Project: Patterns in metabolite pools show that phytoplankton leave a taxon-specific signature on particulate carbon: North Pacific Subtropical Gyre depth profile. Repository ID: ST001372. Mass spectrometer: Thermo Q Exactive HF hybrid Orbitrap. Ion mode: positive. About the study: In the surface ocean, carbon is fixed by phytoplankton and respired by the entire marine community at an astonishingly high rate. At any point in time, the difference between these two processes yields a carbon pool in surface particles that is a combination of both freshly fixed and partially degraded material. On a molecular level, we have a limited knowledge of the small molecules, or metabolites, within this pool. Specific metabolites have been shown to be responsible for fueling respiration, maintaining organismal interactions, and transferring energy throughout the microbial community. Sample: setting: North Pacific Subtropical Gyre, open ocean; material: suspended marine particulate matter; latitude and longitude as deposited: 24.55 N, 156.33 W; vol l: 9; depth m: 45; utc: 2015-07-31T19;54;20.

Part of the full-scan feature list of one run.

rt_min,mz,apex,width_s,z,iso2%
0.79,156.113,2.0e5,4,-,-
0.79,95.546,2.0e5,4,-,-
0.79,114.559,1.9e5,3,-,-
0.79,177.058,1.6e5,2,-,-
0.79,260.197,1.5e5,1,-,-
0.79,221.942,1.2e5,19,-,-
0.80,122.072,6.0e5,2,-,-
0.80,113.071,5.4e5,7,-,-
0.80,298.097,5.0e5,1,-,-
0.80,204.123,4.9e5,5,-,-
0.80,247.129,4.8e5,2,-,-
0.80,156.984,3.4e5,6,-,-
0.80,128.082,1.5e5,4,-,-
0.80,180.062,1.3e5,6,-,-
0.80,255.098,1.3e5,1,-,-
0.80,208.530,4.0e5,2,-,-
0.80,399.145,3.9e5,1,-,-
0.80,183.034,3.8e5,6,-,-
0.80,142.008,3.3e5,6,-,-
0.80,127.073,2.9e5,1,-,-
0.80,148.061,2.4e5,4,-,-
0.80,200.076,2.2e5,1,-,-
0.80,206.037,1.8e5,2,-,-
0.80,443.013,1.7e5,1,-,-
0.80,216.519,1.7e5,2,-,-
0.80,119.988,1.7e5,11,-,-
0.80,198.011,1.6e5,4,-,-
0.80,137.998,1.6e5,10,-,-
0.80,416.053,1.2e5,2,-,-
0.80,154.098,1.1e5,5,-,-
0.80,260.161,1.0e5,3,-,-
0.80,145.001,1.0e5,6,-,-
0.80,296.047,9.5e4,2,-,-
0.81,244.093,4.2e5,2,-,-
0.81,226.550,4.0e5,2,-,-
0.81,392.035,3.6e5,2,-,-
0.81,166.087,3.6e5,2,-,-
0.81,136.001,3.4e5,17,-,-
0.81,145.109,3.3e5,2,-,-
0.81,237.032,3.1e5,2,-,-
0.81,136.062,2.6e5,2,-,-
0.81,454.979,2.2e5,1,-,-
0.81,260.946,1.8e5,1,-,-
0.81,239.034,1.7e5,4,-,-
0.81,146.093,1.7e5,2,-,-
0.81,126.067,1.6e5,2,-,-
0.81,338.950,1.6e5,2,-,-
0.81,421.031,1.5e5,2,-,-
0.81,234.539,1.4e5,1,-,-
0.81,217.535,1.3e5,1,-,-
0.81,266.075,1.3e5,1,-,-
0.81,284.925,1.2e5,1,-,-
0.81,140.118,1.2e5,5,-,-
0.81,116.107,1.2e5,5,-,-
0.81,350.916,1.1e5,1,-,-
0.81,190.848,1.1e5,6,-,-
0.81,174.113,1.0e5,2,-,-
0.81,259.992,9.5e4,1,-,-
0.81,163.012,9.0e4,6,-,-
0.81,184.980,6.2e5,2,-,-
0.81,246.964,5.4e5,2,-,-
0.81,202.033,5.4e5,2,-,-
0.81,129.053,4.6e5,6,-,-
0.81,244.014,4.1e5,2,-,-
0.81,162.998,3.8e5,2,-,-
0.81,200.041,3.1e5,2,-,-
0.81,242.939,3.1e5,2,-,-
0.81,191.034,3.0e5,2,-,-
0.81,228.036,3.0e5,2,-,-
0.81,127.087,2.7e5,8,-,-
0.81,243.060,2.6e5,2,-,-
0.81,304.923,2.5e5,2,-,-
0.81,198.008,2.4e5,2,-,-
0.81,224.982,2.2e5,2,-,-
0.81,254.043,1.9e5,2,-,-
0.81,209.045,1.9e5,2,-,-
0.81,246.011,1.8e5,1,-,-
0.81,248.961,1.6e5,1,-,-
0.81,300.036,1.6e5,2,-,-
0.81,306.920,1.6e5,1,-,-
0.81,282.928,1.4e5,2,-,-
0.81,262.943,1.2e5,1,-,-
0.81,270.975,1.2e5,1,-,-
0.81,322.018,1.2e5,1,-,-
0.81,341.995,9.5e4,2,-,-
0.82,165.051,2.1e5,4,-,-
0.82,187.009,1.4e5,2,-,-
0.82,97.040,1.2e5,2,-,-
0.82,194.118,7.8e4,5,-,-
0.82,141.066,4.5e5,4,-,-
0.82,115.051,1.5e5,7,-,-
0.82,128.951,9.0e4,4,-,-
0.83,109.077,2.5e5,7,-,-
0.83,215.089,1.9e5,3,-,-
0.83,180.575,1.8e5,3,-,-
0.83,94.066,1.8e5,7,-,-
0.83,382.768,9.8e4,3,-,-
0.83,150.103,8.3e4,3,-,-
0.83,478.688,7.4e4,3,-,-
0.83,169.145,7.4e4,3,-,-
0.83,252.837,7.4e4,4,-,-
0.83,283.945,7.1e4,3,-,-
0.83,186.113,1.6e5,8,-,-
0.83,169.978,1.4e5,4,-,-
0.83,232.908,8.1e4,3,-,-
0.83,193.090,7.9e4,1,-,-
0.83,434.692,7.1e4,4,-,-
0.83,340.776,6.7e4,3,-,-
0.83,95.061,6.2e4,2,-,-
0.84,110.021,5.6e5,6,-,-
0.84,96.045,3.4e5,2,-,-
0.84,201.124,2.0e5,3,-,-
0.84,159.936,1.3e5,7,-,-
0.84,154.014,1.3e5,6,-,-
0.84,171.993,1.3e5,4,-,-
0.84,236.998,1.0e5,3,-,-
0.84,267.918,9.2e4,3,-,-
0.84,166.917,8.9e4,4,-,-
0.84,412.697,8.5e4,4,-,-
0.84,272.795,8.4e4,3,-,-
0.84,289.894,8.3e4,4,-,-
0.84,178.865,7.8e4,4,-,-
0.84,223.940,7.8e4,17,-,-
0.84,488.656,7.7e4,3,-,-
0.84,338.960,7.5e4,4,-,-
0.84,456.711,7.3e4,3,-,-
0.84,310.760,6.6e4,2,-,-
0.84,428.760,6.0e4,3,-,-
0.85,123.055,1.8e5,2,-,-
0.85,157.939,1.8e5,7,-,-
0.85,174.527,1.5e5,4,-,-
0.85,215.016,1.5e5,5,-,-
0.85,175.949,1.4e5,7,-,-
0.85,112.087,1.3e5,6,-,-
0.85,162.002,1.1e5,4,-,-
0.85,158.093,9.9e4,4,-,-
0.85,152.118,9.2e4,3,-,-
0.85,166.054,9.1e4,2,-,-
0.85,398.753,8.8e4,4,-,-
0.85,300.877,8.5e4,4,-,-
0.85,294.885,8.3e4,2,-,-
0.85,466.662,8.3e4,4,-,-
0.85,396.756,8.1e4,2,-,-
0.85,226.891,7.7e4,4,-,-
0.85,261.145,7.6e4,2,-,-
0.85,528.615,6.8e4,2,-,-
0.85,320.875,6.7e4,3,-,-
0.85,229.938,6.6e4,20,-,-
0.85,142.098,2.6e5,7,-,-
0.85,100.088,2.5e5,8,-,-
0.85,148.043,1.2e5,2,-,-
0.85,245.936,1.1e5,4,-,-
0.85,163.019,8.9e4,3,-,-
0.85,148.097,8.8e4,1,-,-
0.85,313.911,8.6e4,3,-,-
0.85,244.024,8.2e4,4,-,-
0.85,227.923,7.7e4,2,-,-
0.85,306.766,7.5e4,2,-,-
0.85,304.829,6.8e4,4,-,-
0.85,202.874,6.7e4,6,-,-
0.85,148.936,6.7e4,2,-,-
0.85,414.270,6.6e4,4,-,-
0.86,98.072,6.0e5,6,-,-
0.86,124.087,5.6e5,6,-,-
0.86,119.082,4.7e5,10,-,-
0.86,228.924,2.3e5,25,-,-
0.86,139.098,1.4e5,5,-,-
0.86,166.046,1.1e5,4,-,-
0.86,170.093,9.4e4,3,-,-
0.86,194.041,8.8e4,3,-,-
0.86,279.901,8.1e4,4,-,-
0.86,323.844,7.8e4,2,-,-
0.86,226.992,7.4e4,14,-,-
0.86,366.722,7.3e4,4,-,-
0.86,406.766,7.0e4,2,-,-
0.86,232.972,6.4e4,4,-,-
0.86,524.621,6.3e4,2,-,-
0.86,103.087,6.0e5,6,-,-
0.86,114.067,2.5e5,6,-,-
0.86,168.102,1.0e5,4,-,-
0.87,391.033,1.5e5,3,-,-
0.87,172.153,5.2e4,3,-,-
0.87,369.051,2.3e5,3,-,-
0.87,168.088,9.4e4,1,-,-
0.87,413.015,8.7e4,2,-,-
0.87,167.107,5.9e4,3,-,-
0.88,150.028,7.2e4,2,-,-
0.88,217.007,5.5e4,3,-,-
0.88,180.002,5.5e4,1,-,-
0.88,169.123,5.3e4,2,-,-
0.88,212.074,3.8e5,159,-,-
0.88,175.119,1.1e5,4,-,-
0.88,144.605,1.0e5,2,-,-
0.88,270.929,8.4e4,3,-,-
0.88,118.972,7.5e4,2,-,-
0.88,125.096,7.4e4,6,-,-
0.88,214.907,6.4e4,3,-,-
0.88,249.185,5.9e4,2,-,-
0.88,128.071,4.5e4,2,-,-
0.89,195.025,2.6e5,4,-,-
0.89,156.949,2.6e5,4,-,-
0.89,150.078,2.5e5,1,-,-
0.89,219.048,2.1e5,3,-,-
0.89,134.967,1.3e5,5,-,-
0.89,231.117,1.0e5,4,-,-
0.89,111.117,8.4e4,12,-,-
0.89,101.097,7.9e4,2,-,-
0.89,99.081,7.7e4,4,-,-
0.89,157.123,6.5e4,2,-,-
0.89,169.564,6.4e4,5,-,-
0.89,185.154,6.3e4,3,-,-
0.89,129.091,6.1e4,2,-,-
0.89,127.112,5.9e4,2,-,-
0.89,146.093,5.7e4,1,-,-
0.89,189.074,4.3e5,2,-,-
0.89,154.077,3.9e5,1,-,-
0.89,172.088,3.8e5,1,-,-
0.89,228.098,2.6e5,1,-,-
0.89,250.080,2.2e5,1,-,-
0.89,182.136,1.8e5,138,-,-
0.89,115.076,9.0e4,5,-,-
0.89,161.096,7.5e4,11,-,-
0.89,248.051,6.8e4,3,-,-
0.89,111.045,6.6e4,3,-,-
0.89,143.107,6.4e4,7,-,-
0.89,144.138,5.1e4,2,-,-
0.90,244.130,6.3e5,2,-,-
0.90,190.144,6.0e5,2,-,-
0.90,133.099,4.5e5,2,-,-
0.90,332.076,4.1e5,2,-,-
0.90,307.084,3.6e5,2,-,-
0.90,172.133,3.5e5,2,-,-
0.90,91.055,6.7e4,4,-,-
0.90,123.117,6.5e4,2,-,-
0.90,149.941,5.2e4,3,-,-
0.90,125.060,4.6e4,2,-,-
0.91,183.077,5.4e5,2,-,-
0.91,204.079,5.3e5,1,-,-
0.91,130.050,3.4e5,2,-,-
0.91,182.068,3.3e5,3,-,-
0.91,184.133,2.7e5,2,-,-
0.91,348.071,2.4e5,1,-,-
0.91,182.118,2.3e5,2,-,-
0.91,345.046,2.2e5,2,-,-
0.91,110.061,1.8e5,2,-,-
0.91,123.055,1.6e5,4,-,-
0.91,206.076,1.6e5,1,-,-
0.91,370.053,1.5e5,1,-,-
0.91,208.635,1.3e5,2,-,-
0.91,180.124,8.5e4,2,-,-
0.91,126.067,2.7e5,2,-,-
0.91,180.137,1.8e5,2,-,-
0.91,260.197,9.4e4,2,-,-
0.91,218.139,7.6e4,2,-,-
0.92,137.059,2.5e5,2,-,-
0.92,204.160,1.7e5,2,-,-
0.92,221.084,1.5e5,2,-,-
0.92,127.033,1.1e5,1,-,-
0.92,199.058,1.1e5,2,-,-
0.92,135.030,1.8e5,2,-,-
0.93,153.041,6.0e5,2,-,-
0.93,196.155,3.7e5,2,-,-
0.93,189.053,3.6e5,2,-,-
0.93,325.089,3.3e5,2,-,-
0.93,190.013,3.1e5,2,-,-
0.93,169.036,2.7e5,2,-,-
0.93,227.082,2.6e5,2,-,-
0.93,166.073,2.5e5,2,-,-
0.93,189.005,2.3e5,2,-,-
0.93,288.203,2.1e5,3,-,-
0.93,107.550,2.0e5,2,-,-
0.93,186.055,1.8e5,2,-,-
0.93,267.962,1.5e5,1,-,-
0.93,175.036,1.5e5,2,-,-
0.93,110.035,1.3e5,1,-,-
0.93,204.066,1.2e5,2,-,-
0.93,236.009,1.2e5,1,-,-
0.93,223.057,1.2e5,2,-,-
0.93,269.959,1.1e5,1,-,-
0.93,211.070,1.1e5,1,-,-
0.93,251.030,1.1e5,1,-,-
0.93,349.912,1.0e5,1,-,-
0.93,134.082,8.3e4,4,-,-
0.93,246.964,7.2e4,1,-,-
0.93,241.155,7.0e4,2,-,-
0.93,249.946,6.5e4,11,-,-
0.93,163.012,6.4e4,11,-,-
0.93,105.004,6.1e5,1,-,-
0.93,224.078,4.6e5,2,-,-
0.93,220.032,3.9e5,2,-,-
0.93,120.981,3.5e5,1,-,-
0.93,156.014,3.1e5,1,-,-
0.93,219.072,3.1e5,1,-,-
0.93,232.061,2.9e5,2,-,-
0.93,194.060,2.9e5,13,-,-
0.93,261.059,2.5e5,2,-,-
0.93,116.053,2.4e5,3,-,-
0.93,177.051,2.4e5,3,-,-
0.93,154.072,2.1e5,2,-,-
0.93,162.008,1.7e5,4,-,-
0.93,228.035,1.2e5,1,-,-
0.93,280.994,1.2e5,13,-,-
0.93,198.063,1.0e5,1,-,-
0.93,191.034,9.9e4,1,-,-
0.93,243.998,9.5e4,7,-,-
0.93,184.083,8.9e4,2,-,-
0.93,111.012,7.7e4,14,-,-
0.93,232.088,6.6e4,3,-,-
0.93,193.132,6.5e4,11,-,-
0.93,157.086,5.9e4,5,-,-
0.94,184.980,9.7e4,1,-,-
0.94,362.770,8.1e4,10,-,-
0.94,186.149,7.4e4,2,-,-
0.94,198.149,6.9e4,2,-,-
0.94,145.001,6.2e4,6,-,-
0.94,144.004,5.7e4,3,-,-
0.94,246.956,5.4e5,14,-,-
0.94,187.058,1.3e5,1,-,-
0.94,156.984,1.2e5,15,-,-
0.94,249.074,9.7e4,2,-,-
0.94,101.053,8.8e4,3,-,-
0.94,324.809,8.4e4,5,-,-
0.94,308.763,8.0e4,13,-,-
0.94,237.021,7.0e4,9,-,-
0.94,252.837,7.0e4,4,-,-
0.95,231.084,6.3e5,4,-,-
0.95,183.034,2.1e5,12,-,-
0.95,217.894,2.1e5,14,-,-
0.95,180.575,1.9e5,2,-,-
0.95,256.176,1.1e5,2,-,-
0.95,267.918,9.9e4,14,-,-
0.95,321.846,8.9e4,11,-,-
0.95,238.165,7.2e4,2,-,-
0.95,526.618,6.7e4,1,-,-
0.95,468.659,5.9e4,3,-,-
0.95,416.178,4.9e5,2,-,-
0.95,450.139,2.3e5,2,-,-
0.95,438.160,1.7e5,2,-,-
0.95,219.134,8.5e4,4,-,-
0.95,348.807,7.1e4,4,-,-
0.95,398.753,6.3e4,7,-,-
0.95,300.877,6.0e4,2,-,-
0.96,414.163,3.4e5,2,-,-
0.96,175.097,2.3e5,3,-,-
0.96,255.988,1.9e5,13,-,-
0.96,162.002,9.5e4,9,-,-
0.96,452.136,8.4e4,1,-,-
0.96,214.057,8.3e4,2,-,-
0.96,239.083,8.1e4,1,-,-
0.96,193.068,8.1e4,1,-,-
0.96,196.046,3.3e5,2,-,-
0.96,238.094,2.3e5,2,-,-
0.96,198.996,1.8e5,2,-,-
0.96,436.145,1.7e5,2,-,-
0.96,237.072,1.6e5,2,-,-
0.96,189.124,1.3e5,5,-,-
0.96,242.051,1.1e5,1,-,-
0.96,228.080,1.1e5,2,-,-
0.96,177.014,1.1e5,2,-,-
0.96,212.023,1.1e5,1,-,-
0.96,201.066,7.5e4,1,-,-
0.96,420.729,6.0e4,5,-,-
0.97,236.149,1.3e5,2,-,-
0.97,175.913,6.6e4,6,-,-
0.97,160.982,2.0e5,2,-,-
0.97,182.964,9.8e4,1,-,-
0.97,221.041,8.5e4,1,-,-
0.97,338.778,7.8e4,6,-,-
0.97,284.004,7.4e4,1,-,-
0.97,365.921,5.6e4,2,-,-
0.98,119.050,2.5e5,2,-,-
0.98,147.044,2.2e5,2,-,-
0.98,226.045,1.9e5,2,-,-
0.98,91.055,1.7e5,3,-,-
0.98,262.933,1.6e5,14,-,-
0.98,250.056,1.4e5,2,-,-
0.98,247.129,1.0e5,3,-,-
0.98,410.700,1.0e5,11,-,-
0.98,240.109,8.0e4,3,-,-
0.98,313.911,7.6e4,15,-,-
0.98,272.038,7.1e4,1,-,-
0.98,376.733,6.4e4,5,-,-
0.98,243.997,6.0e4,7,-,-
0.98,279.901,6.0e4,4,-,-
0.99,138.028,7.5e4,13,-,-
0.99,284.850,6.1e4,4,-,-
0.99,169.564,5.4e4,2,-,-
0.99,281.898,5.3e4,4,-,-
0.99,265.016,3.6e5,13,-,-
0.99,114.559,1.2e5,14,-,-
0.99,193.974,6.1e4,5,-,-
0.99,292.845,5.4e4,4,-,-
1.00,218.139,4.3e5,2,-,-
1.00,156.139,1.3e5,3,-,-
1.00,194.140,1.2e5,3,-,-
1.00,112.096,6.7e4,6,-,-
1.00,144.004,6.1e4,5,-,-
1.00,291.831,6.0e4,5,-,-
1.00,233.939,5.1e4,2,-,-
1.00,120.081,8.2e4,8,-,-
